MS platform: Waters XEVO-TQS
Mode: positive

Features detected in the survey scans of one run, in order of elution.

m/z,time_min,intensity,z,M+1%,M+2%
83.014,5.47,7.0e6,-,-,-
82.825,5.47,6.1e6,-,-,-
83.266,5.47,5.8e6,-,-,-
216.208,5.47,5.7e6,-,-,-
326.824,5.47,3.9e6,-,-,-
215.199,5.50,4.0e7,-,-,-
214.758,5.50,3.6e7,-,-,-
215.389,5.50,3.2e7,2,15,-
214.569,5.50,1.8e7,-,-,-
487.472,5.50,5.8e6,-,-,-
487.787,5.50,3.8e6,-,-,-
246.463,5.53,7.2e6,-,-,-
83.329,5.53,4.6e6,-,-,-
158.974,5.53,4.4e6,-,-,-
280.436,5.57,6.1e6,-,-,-
158.785,5.57,4.4e6,-,-,-
110.940,5.60,8.1e6,-,-,-
111.066,5.60,7.5e6,-,-,-
110.814,5.60,7.5e6,-,-,-
111.003,5.60,7.0e6,-,-,-
111.318,5.60,6.6e6,-,-,-
144.034,5.60,6.2e6,-,-,-
487.283,5.60,5.7e6,-,-,-
126.069,5.63,3.5e7,-,-,-
96.063,5.63,3.4e7,-,-,-
125.880,5.63,3.3e7,-,-,-
96.315,5.63,3.2e7,-,-,-
126.132,5.63,3.2e7,-,-,-
96.252,5.63,3.2e7,-,-,-
95.874,5.63,3.1e7,-,-,-
125.943,5.63,3.1e7,-,-,-
125.817,5.63,3.0e7,-,-,-
126.321,5.63,2.8e7,-,-,-
126.384,5.63,2.2e7,-,-,-
94.676,5.63,1.7e7,-,-,-
96.441,5.63,1.3e7,-,-,-
126.447,5.63,1.3e7,-,-,-
96.756,5.63,7.2e6,-,-,-
97.387,5.63,6.1e6,-,-,-
143.908,5.63,5.7e6,-,-,-
143.404,5.67,5.3e7,-,-,-
142.584,5.67,5.2e7,-,-,-
96.126,5.67,3.9e7,-,-,-
96.189,5.67,3.7e7,-,-,-
95.937,5.67,3.7e7,-,-,-
96.000,5.67,3.6e7,-,-,-
95.811,5.67,3.5e7,-,-,-
126.006,5.67,3.4e7,-,-,-
126.195,5.67,3.3e7,-,-,-
126.258,5.67,3.1e7,-,-,-
95.748,5.67,3.0e7,-,-,-
143.467,5.67,2.8e7,-,-,-
125.565,5.67,2.8e7,-,-,-
125.691,5.67,2.8e7,-,-,-
125.754,5.67,2.7e7,-,-,-
95.685,5.67,2.7e7,-,-,-
96.378,5.67,2.5e7,-,-,-
125.628,5.67,2.4e7,-,-,-
95.117,5.67,2.4e7,-,-,-
95.622,5.67,2.4e7,-,-,-
142.521,5.67,2.2e7,-,-,-
95.559,5.67,1.7e7,-,-,-
143.530,5.67,1.6e7,-,-,-
95.370,5.67,1.3e7,-,-,-
97.198,5.67,1.3e7,-,-,-
97.009,5.67,1.1e7,-,-,-
96.883,5.67,1.0e7,-,-,-
97.135,5.67,1.0e7,-,-,-
96.946,5.67,9.9e6,-,-,-
95.496,5.67,9.7e6,-,-,-
97.072,5.67,9.5e6,-,-,-
96.819,5.67,8.8e6,-,-,-
97.261,5.67,8.8e6,-,-,-
97.324,5.67,8.6e6,-,-,-
176.245,5.67,7.5e6,-,-,-
96.693,5.67,7.1e6,-,-,-
144.097,5.67,7.0e6,-,-,-
143.971,5.67,6.9e6,-,-,-
143.656,5.67,6.6e6,-,-,-
96.630,5.67,6.5e6,-,-,-
144.349,5.67,6.5e6,-,-,-
144.160,5.67,6.4e6,-,-,-
175.741,5.67,6.3e6,-,-,-
143.782,5.67,5.9e6,-,-,-
143.845,5.67,5.8e6,-,-,-
144.223,5.67,5.6e6,-,-,-
144.286,5.67,5.3e6,-,-,-
174.543,5.70,5.1e7,-,-,-
175.426,5.70,4.8e7,2,15,-
174.480,5.70,1.5e7,-,-,-
180.973,5.70,7.7e6,-,-,-
176.119,5.70,7.6e6,-,-,-
176.056,5.70,7.2e6,-,-,-
176.182,5.70,6.8e6,-,-,-
175.678,5.70,6.7e6,-,-,-
457.852,5.70,5.2e6,-,-,-
189.419,5.70,4.5e6,-,-,-
96.504,5.70,4.4e6,-,-,-
318.064,5.73,7.6e6,-,-,-
317.812,5.73,6.4e6,-,-,-
317.748,5.73,5.8e6,-,-,-
318.379,5.73,5.4e6,-,-,-
318.316,5.73,5.3e6,-,-,-
317.622,5.73,5.3e6,-,-,-
318.190,5.77,7.3e6,-,-,-
318.001,5.77,6.8e6,-,-,-
318.253,5.77,6.6e6,-,-,-
317.938,5.77,6.6e6,2,49,-
299.155,5.77,5.9e6,-,-,-
299.092,5.77,5.1e6,-,-,-
298.903,5.77,4.7e6,-,-,-
298.840,5.80,6.1e6,-,-,-
299.029,5.80,5.1e6,-,-,-
299.218,5.80,4.9e6,-,-,-
299.344,5.80,4.4e6,-,-,-
299.407,5.80,4.1e6,-,-,-
188.537,5.83,9.2e6,-,-,-
317.875,5.83,6.7e6,-,-,-
317.685,5.83,5.9e6,-,-,-
299.281,5.83,5.2e6,-,-,-
298.966,5.83,4.9e6,-,-,-
188.474,5.83,4.7e6,-,-,-
298.714,5.83,4.7e6,-,-,-
298.651,5.83,3.7e6,-,-,-
298.588,5.83,3.5e6,-,-,-
240.538,5.83,3.0e6,-,-,-
318.127,5.87,6.1e6,-,-,-
168.177,5.87,3.6e6,-,-,-
159.163,5.90,8.0e6,-,-,-
159.226,5.90,7.8e6,-,-,-
158.721,5.90,7.6e6,-,-,-
158.974,5.90,7.4e6,-,-,-
158.785,5.90,7.2e6,-,-,-
159.100,5.90,7.1e6,-,-,-
159.037,5.90,7.1e6,-,-,-
158.658,5.90,6.4e6,-,-,-
159.289,5.90,6.4e6,-,-,-
158.848,5.90,6.2e6,-,-,-
159.352,5.90,6.0e6,-,-,-
158.595,5.90,6.0e6,-,-,-
158.911,5.90,5.9e6,-,-,-
321.404,5.90,4.9e6,-,-,-
326.698,5.90,3.8e6,-,-,-
262.409,5.90,3.6e6,-,-,-
322.160,5.93,3.5e6,-,-,-
202.971,6.00,6.2e7,-,-,-
202.782,6.00,5.9e7,-,-,-
202.845,6.00,5.8e7,-,-,-
203.349,6.00,5.6e7,-,-,-
202.719,6.00,5.0e7,-,-,-
203.412,6.00,4.9e7,2,18,-
202.656,6.00,4.6e7,-,-,-
202.593,6.00,3.5e7,-,-,-
203.475,6.00,2.9e7,2,24,-
202.530,6.00,1.4e7,-,-,-
204.169,6.00,9.3e6,-,-,-
204.232,6.00,9.0e6,-,-,-
324.177,6.00,7.0e6,-,-,-
323.925,6.00,6.8e6,-,-,-
323.988,6.00,6.8e6,-,-,-
203.728,6.00,6.7e6,-,-,-
204.295,6.00,6.6e6,-,-,-
324.366,6.00,6.5e6,-,-,-
324.240,6.00,6.5e6,-,-,-
323.736,6.00,6.3e6,-,-,-
323.862,6.00,6.3e6,-,-,-
324.051,6.00,6.1e6,-,-,-
306.088,6.00,5.0e6,-,-,-
324.429,6.00,4.8e6,-,-,-
262.914,6.00,4.0e6,-,-,-
305.899,6.00,4.0e6,-,-,-
204.106,6.03,7.2e6,-,-,-
274.574,6.03,6.0e6,-,-,-
203.665,6.03,5.9e6,-,-,-
150.527,6.03,5.8e6,-,-,-
323.799,6.03,5.7e6,-,-,-
113.525,6.03,5.2e6,-,-,-
115.100,6.03,4.5e6,-,-,-
157.335,6.07,1.1e7,-,-,-
284.092,6.07,5.7e6,-,-,-
283.776,6.07,5.2e6,-,-,-
132.877,6.07,5.0e6,-,-,-
124.556,6.10,4.3e7,-,-,-
95.180,6.10,3.1e7,-,-,-
142.458,6.10,1.7e7,-,-,-
173.156,6.10,1.2e7,-,-,-
172.904,6.10,1.2e7,-,-,-
80.997,6.10,1.1e7,-,-,-
173.282,6.10,9.8e6,-,-,-
172.652,6.10,9.8e6,-,-,-
172.589,6.10,8.9e6,-,-,-
80.871,6.10,8.8e6,-,-,-
126.006,6.10,6.8e6,-,-,-
121.656,6.10,5.8e6,-,-,-
81.375,6.10,5.1e6,-,-,-
284.407,6.10,4.0e6,-,-,-
125.376,6.13,5.8e7,-,-,-
124.619,6.13,5.4e7,-,-,-
125.439,6.13,3.7e7,-,-,-
144.160,6.13,3.5e7,-,-,-
143.782,6.13,3.5e7,-,-,-
144.223,6.13,3.5e7,-,-,-
143.845,6.13,3.5e7,-,-,-
143.908,6.13,3.4e7,-,-,-
144.097,6.13,3.4e7,-,-,-
144.034,6.13,3.4e7,-,-,-
143.593,6.13,3.4e7,-,-,-
144.286,6.13,3.3e7,-,-,-
143.971,6.13,3.3e7,-,-,-
143.719,6.13,3.2e7,-,-,-
95.054,6.13,3.1e7,-,-,-
143.656,6.13,3.0e7,-,-,-
144.349,6.13,3.0e7,-,-,-
95.117,6.13,2.9e7,-,-,-
94.991,6.13,2.9e7,-,-,-
94.865,6.13,2.8e7,-,-,-
94.928,6.13,2.7e7,-,-,-
95.307,6.13,2.6e7,-,-,-
94.739,6.13,2.6e7,-,-,-
94.802,6.13,2.6e7,-,-,-
95.244,6.13,2.5e7,-,-,-
94.676,6.13,2.3e7,-,-,-
144.412,6.13,2.2e7,-,-,-
95.370,6.13,2.1e7,-,-,-
125.502,6.13,1.9e7,-,-,-
94.613,6.13,1.8e7,-,-,-
124.493,6.13,1.4e7,-,-,-
94.550,6.13,1.4e7,-,-,-
144.476,6.13,1.3e7,-,-,-
95.433,6.13,1.2e7,-,-,-
80.808,6.13,1.1e7,-,-,-
122.035,6.13,1.0e7,-,-,-
172.778,6.13,1.0e7,-,-,-
81.186,6.13,1.0e7,-,-,-
80.934,6.13,9.9e6,-,-,-
122.287,6.13,9.6e6,-,-,-
81.123,6.13,9.5e6,-,-,-
81.060,6.13,9.0e6,-,-,-
81.249,6.13,8.7e6,-,-,-
121.908,6.13,8.4e6,-,-,-
80.682,6.13,8.3e6,-,-,-
121.845,6.13,8.2e6,-,-,-
122.161,6.13,8.1e6,-,-,-
122.224,6.13,8.0e6,-,-,-
80.745,6.13,7.7e6,-,-,-
121.782,6.13,7.7e6,-,-,-
122.098,6.13,7.6e6,-,-,-
80.618,6.13,7.0e6,-,-,-
125.817,6.13,6.9e6,-,-,-
125.880,6.13,6.8e6,-,-,-
126.195,6.13,6.5e6,-,-,-
126.132,6.13,6.5e6,-,-,-
126.258,6.13,6.2e6,-,-,-
122.350,6.13,6.0e6,-,-,-
126.321,6.13,6.0e6,-,-,-
121.593,6.13,4.8e6,-,-,-
320.143,6.17,6.2e7,-,-,-
319.954,6.17,6.2e7,-,-,-
319.891,6.17,6.1e7,-,-,-
320.270,6.17,5.7e7,-,-,-
319.828,6.17,5.3e7,-,-,-
320.396,6.17,4.1e7,-,-,-
121.972,6.17,8.1e6,-,-,-
81.312,6.17,7.7e6,-,-,-
144.539,6.17,7.5e6,-,-,-
121.719,6.17,6.9e6,-,-,-
125.943,6.17,6.4e6,-,-,-
125.754,6.17,6.3e6,-,-,-
320.207,6.20,5.9e7,-,-,-
320.333,6.20,5.2e7,-,-,-
319.639,6.20,4.6e7,-,-,-
189.230,6.27,1.1e7,-,-,-
189.104,6.27,1.1e7,-,-,-
188.663,6.27,9.5e6,-,-,-
189.041,6.30,1.2e7,-,-,-
188.915,6.30,1.1e7,-,-,-
188.978,6.30,1.1e7,-,-,-
188.789,6.30,1.1e7,-,-,-
189.293,6.30,1.1e7,-,-,-
188.726,6.30,1.0e7,-,-,-
188.852,6.30,1.0e7,-,-,-
189.356,6.30,8.8e6,-,-,-
188.600,6.30,8.4e6,-,-,-
317.938,6.30,6.6e6,-,-,-
140.630,6.33,3.5e7,-,-,-
158.974,6.33,2.4e7,-,-,-
158.785,6.33,2.4e7,-,-,-
159.037,6.33,2.3e7,-,-,-
158.911,6.33,2.1e7,-,-,-
159.163,6.33,2.1e7,-,-,-
159.289,6.33,2.1e7,-,-,-
158.848,6.33,2.0e7,-,-,-
158.658,6.33,2.0e7,-,-,-
159.352,6.33,1.9e7,-,-,-
158.595,6.33,1.6e7,-,-,-
353.926,6.33,1.4e7,-,-,-
392.245,6.33,9.5e6,-,-,-
141.009,6.37,4.6e7,-,-,-
141.072,6.37,4.3e7,-,-,-
140.946,6.37,4.3e7,-,-,-
140.819,6.37,4.2e7,-,-,-
141.135,6.37,4.1e7,-,-,-
141.198,6.37,4.1e7,-,-,-
140.882,6.37,4.0e7,-,-,-
140.756,6.37,4.0e7,-,-,-
140.693,6.37,3.8e7,-,-,-
141.261,6.37,3.7e7,-,-,-
141.324,6.37,3.6e7,-,-,-
320.459,6.37,3.2e7,-,-,-
140.567,6.37,3.0e7,-,-,-
303.693,6.37,2.8e7,-,-,-
141.387,6.37,2.6e7,-,-,-
159.100,6.37,2.2e7,-,-,-
158.721,6.37,2.2e7,-,-,-
159.226,6.37,2.0e7,-,-,-
141.450,6.37,1.7e7,-,-,-
354.115,6.37,1.6e7,-,-,-
354.052,6.37,1.6e7,-,-,-
354.241,6.37,1.4e7,-,-,-
354.367,6.37,1.3e7,-,-,-
353.989,6.37,1.3e7,-,-,-
354.178,6.37,1.2e7,-,-,-
354.304,6.37,1.2e7,-,-,-
353.800,6.37,1.2e7,-,-,-
353.737,6.37,1.2e7,-,-,-
353.863,6.37,1.2e7,-,-,-
354.430,6.37,1.1e7,-,-,-
353.674,6.37,1.0e7,-,-,-
150.023,6.40,5.9e7,-,-,-
150.086,6.40,5.8e7,-,-,-
150.212,6.40,5.8e7,-,-,-
149.897,6.40,5.8e7,-,-,-
283.146,6.40,5.7e7,-,-,-
149.770,6.40,5.7e7,-,-,-
319.702,6.40,5.5e7,-,-,-
149.834,6.40,5.5e7,-,-,-
319.765,6.40,5.5e7,-,-,-
150.275,6.40,5.4e7,-,-,-
283.209,6.40,5.4e7,-,-,-
283.272,6.40,5.1e7,-,-,-
150.338,6.40,5.1e7,-,-,-
283.335,6.40,5.1e7,-,-,-
149.707,6.40,5.0e7,-,-,-
149.644,6.40,4.9e7,-,-,-
149.581,6.40,4.3e7,-,-,-
283.398,6.40,4.2e7,-,-,-
319.576,6.40,4.0e7,-,-,-
150.401,6.40,3.9e7,-,-,-
72.171,6.40,3.7e7,-,-,-
283.461,6.40,3.3e7,-,-,-
150.464,6.40,2.4e7,-,-,-
149.518,6.40,2.4e7,-,-,-
114.407,6.43,6.0e7,-,-,-
415.501,6.43,6.0e7,-,-,-
451.487,6.43,5.8e7,-,-,-
132.751,6.43,5.6e7,-,-,-
113.525,6.43,4.5e7,-,-,-
395.207,6.43,4.5e7,-,-,-
395.144,6.43,4.4e7,-,-,-
453.188,6.43,4.4e7,-,-,-
395.081,6.43,4.4e7,2,77,-
395.270,6.43,4.3e7,-,-,-
290.962,6.43,4.3e7,-,-,-
415.564,6.43,4.3e7,-,-,-
394.892,6.43,4.3e7,-,-,-
394.955,6.43,4.3e7,2,74,-
396.215,6.43,4.3e7,-,-,-
291.214,6.43,4.3e7,-,-,-
395.018,6.43,4.2e7,2,74,-
291.277,6.43,4.2e7,-,-,-
396.152,6.43,4.2e7,-,-,-
453.252,6.43,4.2e7,-,-,-
291.088,6.43,4.2e7,-,-,-
291.025,6.43,4.1e7,-,-,-
395.900,6.43,4.1e7,-,-,-
396.278,6.43,4.1e7,-,-,-
291.151,6.43,4.0e7,-,-,-
396.089,6.43,4.0e7,-,-,-
395.648,6.43,4.0e7,-,-,-
395.333,6.43,4.0e7,-,-,-
396.026,6.43,4.0e7,-,-,-
394.703,6.43,4.0e7,-,-,-
395.837,6.43,3.9e7,-,-,-
395.963,6.43,3.9e7,2,74,-
394.766,6.43,3.9e7,-,-,-
290.899,6.43,3.9e7,-,-,-
394.829,6.43,3.8e7,-,-,-
290.836,6.43,3.8e7,-,-,-
291.340,6.43,3.8e7,-,-,-
395.774,6.43,3.8e7,-,-,-
71.982,6.43,3.8e7,-,-,-
395.396,6.43,3.7e7,-,-,-
290.773,6.43,3.7e7,-,-,-
395.711,6.43,3.6e7,-,-,-
396.405,6.43,3.6e7,-,-,-
71.919,6.43,3.5e7,-,-,-
71.667,6.43,3.5e7,-,-,-
71.856,6.43,3.4e7,-,-,-
291.403,6.43,3.3e7,-,-,-
290.710,6.43,3.2e7,-,-,-
